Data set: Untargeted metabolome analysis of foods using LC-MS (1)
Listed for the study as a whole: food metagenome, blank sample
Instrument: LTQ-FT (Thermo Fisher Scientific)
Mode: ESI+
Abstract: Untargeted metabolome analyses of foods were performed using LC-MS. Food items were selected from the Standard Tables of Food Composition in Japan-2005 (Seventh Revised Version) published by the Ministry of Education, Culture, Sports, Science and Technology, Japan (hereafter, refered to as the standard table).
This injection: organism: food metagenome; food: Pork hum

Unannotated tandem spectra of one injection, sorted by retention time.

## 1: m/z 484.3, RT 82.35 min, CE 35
M/Z: 466.2, 423.5, 186.2, 424.4, 465.6, 187.3, 262.5, 353.2, 467.2, 464.1, 455.2, 240.9, 216.9, 474.8, 309.4, 426.5, 410.1, 412.2, 205.3, 215.4, 250.7, 361.6, 435.6, 396.3, 404.7, 153.0, 434.2, 388.8, 389.6, 442.5, 417.1, 448.9, 233.3, 408.4, 339.1, 239.0
I(rel): 1000, 160, 106, 60, 60, 59, 58, 57, 55, 51, 40, 39, 39, 35, 29, 29, 27, 26, 26, 25, 24, 24, 24, 23, 22, 22, 21, 21, 20, 20, 19, 19, 19, 18, 18, 17

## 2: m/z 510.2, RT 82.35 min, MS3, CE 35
M/Z: 467.4, 313.2, 356.5, 295.3, 229.2, 154.8, 225.1, 231.3, 203.0, 197.1, 430.5, 397.4, 386.4, 387.3, 213.3, 173.2, 243.2, 215.2, 197.9, 274.4, 169.0, 292.1, 345.0, 145.1, 321.3, 309.5, 187.2, 247.2, 228.2, 159.2, 201.0, 161.0, 271.3, 343.3, 374.1, 314.1
I(rel): 1000, 737, 551, 375, 154, 95, 92, 92, 80, 74, 72, 71, 62, 59, 59, 57, 50, 49, 48, 46, 46, 46, 43, 42, 38, 37, 35, 33, 31, 28, 24, 24, 22, 21, 21, 20

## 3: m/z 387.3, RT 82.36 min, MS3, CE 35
M/Z: 213.1, 185.2, 159.0, 189.2, 144.9, 131.0, 143.1, 199.1, 227.5, 119.2, 190.9, 215.3, 295.4, 162.8, 146.9, 177.1, 201.1, 195.2, 351.1, 116.9, 329.3, 277.0, 273.4, 209.0, 129.1, 197.3, 239.2, 173.2, 221.2, 369.3, 114.6
I(rel): 1000, 845, 660, 603, 585, 538, 460, 453, 434, 395, 393, 350, 336, 334, 308, 290, 224, 190, 168, 166, 159, 147, 146, 140, 130, 126, 112, 97, 91, 69, 62

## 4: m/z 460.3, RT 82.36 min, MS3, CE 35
M/Z: 306.4, 417.0, 442.5, 271.7, 245.2, 263.1, 153.8, 279.1, 320.8, 154.9
I(rel): 1000, 635, 576, 513, 321, 301, 298, 119, 112, 63

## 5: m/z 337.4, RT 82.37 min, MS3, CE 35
M/Z: 245.3, 319.2, 263.3, 149.1, 134.9, 151.8, 173.3, 301.4, 189.3, 307.2, 129.1, 106.9, 116.9, 145.0, 119.0, 163.2, 109.0, 191.2, 131.1
I(rel): 1000, 910, 702, 468, 431, 405, 346, 257, 194, 187, 170, 150, 146, 124, 104, 95, 70, 64, 64

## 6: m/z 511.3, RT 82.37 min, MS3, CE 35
M/Z: 468.2, 314.5, 356.3, 216.3, 385.0, 493.2, 380.7, 467.1, 374.3, 225.3, 175.2, 411.5, 375.2, 440.5, 313.2, 226.2, 436.3, 197.1, 320.3, 357.5, 359.3, 230.3, 176.8, 296.4, 386.1, 398.1, 286.3, 214.3
I(rel): 1000, 551, 185, 171, 152, 111, 104, 99, 95, 89, 87, 84, 83, 82, 75, 71, 69, 69, 65, 65, 43, 43, 39, 38, 37, 35, 17, 17

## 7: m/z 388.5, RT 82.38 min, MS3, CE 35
M/Z: 352.6, 174.1, 157.2, 160.2, 220.3, 230.2, 288.2, 216.2, 184.2, 270.3, 133.9, 201.3, 171.1, 143.2, 178.3, 152.8, 213.1, 202.1, 136.0, 132.0, 198.3, 135.0, 189.0, 240.1, 211.0, 186.3, 145.3, 212.1, 147.0, 217.3, 122.0, 296.6, 169.0, 151.1, 127.8, 164.4
I(rel): 1000, 920, 902, 862, 744, 742, 687, 685, 632, 559, 540, 443, 423, 417, 392, 363, 355, 322, 298, 264, 257, 222, 222, 214, 203, 193, 189, 178, 171, 171, 149, 143, 138, 128, 117, 95

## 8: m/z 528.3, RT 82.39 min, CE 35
M/Z: 510.3, 387.3, 467.4, 313.3, 485.3, 356.3, 430.7, 295.2
I(rel): 1000, 504, 60, 42, 22, 16, 12, 11

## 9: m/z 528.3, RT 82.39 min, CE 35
M/Z: 510.2, 511.3, 387.3, 388.4, 467.1, 313.4, 369.4, 314.3, 295.1, 357.3, 389.1, 171.0, 417.5, 329.4, 213.4, 173.3
I(rel): 1000, 931, 486, 439, 39, 39, 31, 24, 24, 21, 17, 16, 15, 11, 10, 10

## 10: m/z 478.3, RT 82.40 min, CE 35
M/Z: 460.3, 337.4, 306.5, 263.1, 417.1, 359.3, 421.2, 414.4, 261.7, 459.1
I(rel): 1000, 645, 35, 34, 31, 20, 19, 13, 11, 11

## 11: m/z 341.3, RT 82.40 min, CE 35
M/Z: 323.2, 305.2, 247.2, 161.0, 245.2, 135.0, 323.9, 231.0, 341.3, 163.0, 109.1, 217.2, 285.3
I(rel): 1000, 44, 34, 25, 23, 17, 16, 14, 12, 12, 12, 11, 10

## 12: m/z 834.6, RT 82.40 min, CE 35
M/Z: 816.6, 798.5, 716.4, 676.5, 693.8, 780.6, 349.2, 773.3, 815.6, 770.4, 680.2, 415.0, 545.1, 651.3, 742.0, 412.3, 550.5
I(rel): 1000, 627, 626, 493, 231, 94, 70, 59, 58, 55, 46, 40, 22, 16, 15, 14, 12

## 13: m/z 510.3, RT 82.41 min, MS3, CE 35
M/Z: 467.4, 313.3, 356.4, 155.1, 295.4, 294.3, 173.1, 215.1, 280.0, 211.3, 374.5, 159.0, 239.4, 213.2, 492.3, 325.4, 161.2, 205.3, 330.8, 385.1, 327.0, 189.1, 183.4, 157.0, 264.8, 345.3, 360.1, 257.3, 373.4, 220.2, 227.2, 217.1, 203.0, 399.4, 383.4, 255.4
I(rel): 1000, 454, 267, 168, 151, 82, 67, 65, 58, 56, 55, 52, 51, 50, 44, 43, 42, 41, 41, 36, 32, 31, 31, 30, 29, 29, 29, 28, 28, 27, 26, 25, 24, 21, 20, 19

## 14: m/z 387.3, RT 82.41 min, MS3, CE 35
M/Z: 225.1, 147.1, 173.0, 281.1, 145.0, 229.3, 199.1, 171.0, 150.9, 118.9, 169.0, 214.1, 295.4, 341.2, 261.3, 271.0, 161.2, 267.5, 369.2, 185.2, 133.1, 313.5, 183.1, 292.1, 321.2, 327.5, 130.9, 123.2, 239.5, 116.8, 279.2, 277.2, 165.3, 304.4, 276.2, 331.4
I(rel): 1000, 914, 764, 692, 686, 575, 565, 561, 509, 456, 439, 434, 386, 358, 353, 351, 349, 338, 333, 313, 304, 283, 279, 279, 251, 229, 225, 218, 215, 211, 208, 201, 197, 190, 175, 155

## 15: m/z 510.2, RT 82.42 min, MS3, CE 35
M/Z: 313.3, 467.5, 466.9, 356.3, 295.4, 401.5, 271.2, 155.0, 213.2, 412.4, 177.2, 343.2, 400.2, 492.5, 355.4, 233.3, 388.4, 229.2, 239.4, 454.5, 215.3, 317.3, 189.1, 285.2, 211.1, 198.0, 385.3, 402.3, 187.2, 453.6, 371.4, 332.3, 346.1, 199.2, 440.3, 231.4
I(rel): 1000, 950, 495, 466, 202, 171, 143, 112, 96, 92, 91, 85, 80, 68, 65, 61, 60, 58, 58, 56, 55, 52, 50, 49, 46, 45, 42, 41, 39, 34, 33, 29, 28, 28, 28, 22

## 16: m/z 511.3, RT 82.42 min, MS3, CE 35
M/Z: 468.3, 314.3, 296.3, 388.3, 357.4, 313.2, 229.2, 202.1, 216.3, 295.3, 441.5, 370.2, 397.2, 499.1, 215.3, 225.1, 230.3, 185.3, 240.3, 272.3, 203.6, 467.2, 173.9, 340.3, 493.5, 214.0, 385.0, 239.0, 286.3, 146.9, 242.1, 172.1, 402.1, 424.6, 275.5, 204.4
I(rel): 1000, 476, 162, 151, 136, 125, 103, 102, 101, 83, 77, 70, 70, 68, 67, 65, 62, 62, 61, 56, 54, 52, 49, 48, 42, 41, 40, 38, 37, 36, 34, 32, 30, 29, 27, 27

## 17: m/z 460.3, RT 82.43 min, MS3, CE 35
M/Z: 263.1, 417.2, 207.3, 306.5, 361.0, 245.3, 442.2, 161.0, 265.0, 168.8, 443.4, 155.1, 252.9
I(rel): 1000, 620, 327, 275, 262, 242, 233, 133, 119, 111, 106, 79, 44

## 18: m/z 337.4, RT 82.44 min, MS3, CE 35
M/Z: 189.3, 165.2, 319.5, 231.0, 104.8, 217.0, 135.1, 109.1, 133.0, 301.1, 158.8, 221.2, 199.4, 245.1, 171.3, 213.1, 106.9, 289.4, 307.3
I(rel): 1000, 753, 564, 538, 533, 471, 363, 343, 300, 279, 255, 212, 202, 188, 146, 131, 130, 102, 55

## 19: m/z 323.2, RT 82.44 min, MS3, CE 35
M/Z: 305.3, 168.9, 245.4, 295.1, 247.3, 223.2, 253.4, 182.9, 277.1, 267.3, 261.5, 259.3, 121.2, 281.4, 196.8, 118.8, 244.8, 135.1, 152.8, 189.3, 185.0, 211.0, 213.0, 131.0, 110.7, 255.3, 149.1
I(rel): 1000, 615, 559, 355, 241, 239, 237, 236, 188, 154, 147, 135, 126, 119, 116, 105, 99, 99, 91, 77, 77, 57, 51, 41, 39, 32, 25

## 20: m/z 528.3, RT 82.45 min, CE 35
M/Z: 510.2, 511.3, 387.3, 388.4, 467.3, 313.3, 468.3, 314.3, 215.0, 485.6, 357.3, 295.4, 458.4, 370.4, 356.3, 346.5
I(rel): 1000, 948, 557, 394, 47, 37, 34, 33, 28, 26, 22, 13, 12, 11, 11, 11

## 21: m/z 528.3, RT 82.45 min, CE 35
M/Z: 511.3, 512.4, 388.0, 388.7, 468.2, 389.4, 510.2, 488.4, 153.2, 296.3, 315.5, 359.2, 398.3, 358.5, 474.5, 486.4, 487.5, 493.5, 286.1, 437.7, 199.0, 371.3
I(rel): 1000, 817, 430, 255, 173, 172, 57, 52, 40, 38, 36, 32, 29, 29, 22, 20, 19, 18, 18, 17, 16, 16

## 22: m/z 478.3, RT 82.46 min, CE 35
M/Z: 460.3, 337.4, 416.9, 209.3, 442.0, 306.4, 423.9, 443.1, 339.0
I(rel): 1000, 459, 64, 20, 20, 19, 14, 12, 10

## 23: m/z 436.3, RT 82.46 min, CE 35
M/Z: 418.4, 282.4, 264.3, 362.3, 393.3
I(rel): 1000, 276, 43, 13, 12

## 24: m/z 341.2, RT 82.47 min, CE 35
M/Z: 323.3, 247.4, 305.5, 149.0, 341.3, 217.3, 121.0, 146.9, 285.3, 323.9, 109.0, 161.2, 163.0, 205.0, 154.9, 131.2, 259.1, 240.9, 320.8, 223.1
I(rel): 1000, 45, 29, 25, 25, 24, 23, 21, 21, 19, 19, 17, 16, 15, 12, 12, 11, 11, 11, 10

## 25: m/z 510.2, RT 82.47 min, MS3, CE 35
M/Z: 313.4, 357.4, 467.3, 215.3, 356.2, 295.2, 371.4, 155.3, 195.7, 428.4, 193.2, 374.4, 285.3, 385.1, 229.3, 397.1, 437.5, 198.2, 213.2, 183.2, 505.1, 203.3, 387.3, 233.1, 211.0, 201.2, 328.5, 327.5, 188.8, 149.3, 186.7, 343.3, 158.7
I(rel): 1000, 933, 899, 434, 378, 359, 347, 323, 283, 249, 245, 209, 193, 167, 154, 152, 148, 148, 134, 124, 115, 112, 99, 94, 88, 85, 82, 73, 70, 61, 52, 39, 31

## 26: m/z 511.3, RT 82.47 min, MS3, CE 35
M/Z: 468.4, 314.1, 357.4, 356.6, 187.1, 467.5, 320.3, 296.2, 386.1, 210.3, 253.2, 228.2, 155.1, 179.2, 413.5, 272.3, 188.1, 211.2, 229.8, 176.0, 370.4, 214.3, 215.5, 330.0, 244.3, 218.3, 346.1, 190.3, 286.4, 213.2, 191.4, 173.0, 387.8, 183.1, 375.4, 320.9
I(rel): 1000, 583, 234, 214, 172, 113, 107, 105, 101, 86, 83, 81, 79, 76, 75, 69, 67, 62, 59, 59, 47, 45, 45, 40, 39, 38, 37, 37, 36, 36, 35, 33, 33, 33, 31, 31

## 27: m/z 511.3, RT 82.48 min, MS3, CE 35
M/Z: 468.2, 186.3, 288.1, 358.5, 296.1
I(rel): 1000, 901, 568, 499, 418

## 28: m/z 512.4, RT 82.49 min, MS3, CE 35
M/Z: 468.7, 313.0, 469.5, 218.1, 234.5, 297.5, 154.9, 160.2, 358.3, 373.5, 483.6, 357.5, 359.3, 315.4, 376.6, 296.1, 400.9, 213.3, 172.9, 356.7, 148.3, 252.2, 153.1
I(rel): 1000, 870, 841, 554, 431, 408, 361, 349, 316, 235, 232, 160, 154, 127, 123, 96, 85, 74, 73, 73, 61, 61, 55

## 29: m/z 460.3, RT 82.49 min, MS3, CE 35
M/Z: 263.2, 245.3, 417.2, 442.3, 306.3, 154.7, 307.2, 293.8, 359.3, 198.1, 149.2, 333.4, 175.4
I(rel): 1000, 406, 393, 346, 178, 69, 63, 34, 29, 22, 20, 20, 14

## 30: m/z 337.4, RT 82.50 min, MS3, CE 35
M/Z: 170.9, 119.1, 173.3, 149.1, 187.3, 133.1, 104.9, 121.2, 231.1, 141.2, 319.5, 217.2
I(rel): 1000, 620, 511, 439, 315, 289, 264, 264, 163, 155, 102, 100
